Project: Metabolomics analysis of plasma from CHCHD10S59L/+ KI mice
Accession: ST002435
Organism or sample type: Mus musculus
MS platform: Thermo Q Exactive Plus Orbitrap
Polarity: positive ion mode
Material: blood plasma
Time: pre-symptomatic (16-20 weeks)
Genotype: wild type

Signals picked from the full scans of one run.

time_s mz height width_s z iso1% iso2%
622 83.061 1.2e6 9 - - -
622 104.108 1.0e6 3 - - -
622 145.100 6.3e5 4 - - -
622 158.154 4.4e5 460 - - -
622 287.197 2.9e5 2 - - -
622 129.066 1.2e6 4 1 7 -
622 182.058 3.1e5 4 - - -
623 547.387 4.7e5 4 1 42 -
623 224.627 4.4e5 3 - - -
623 166.084 3.7e5 4 - - -
623 84.081 3.7e5 4 - - -
623 538.387 2.7e5 3 1 46 -
623 267.135 2.6e5 3 - - -
623 582.342 4.3e5 3 1 52 -
624 61.041 4.7e5 3 - - -
624 592.326 4.1e5 6 - - -
624 342.140 3.7e5 3 - - -
624 454.330 4.6e5 3 1 26 -
624 574.316 4.2e5 5 1 38 -
624 512.337 3.4e5 4 - - -
625 72.082 5.8e5 4 - - -
625 198.088 6.6e5 3 1 11 -
625 61.041 4.9e5 1 - - -
625 600.331 2.5e5 21 1 42 -
625 74.097 7.3e5 2 1 8 -
626 578.347 5.6e5 16 1 37 -
626 676.385 3.9e5 3 1 30 -
626 580.363 3.8e5 8 1 34 -
626 522.321 3.4e5 5 1 32 -
626 614.310 2.6e5 5 - - -
626 104.108 1.5e6 3 - - -
626 296.175 2.6e5 4 - - -
627 302.621 2.5e5 3 2 50 -
627 588.271 1.6e6 3 1 30 9
627 577.275 2.9e5 3 2 64 -
627 508.305 1.9e6 5 1 24 -
627 144.066 1.2e6 11 - - -
627 566.310 7.9e5 7 - - -
627 72.082 5.3e5 1 - - -
628 567.314 2.4e5 7 - - -
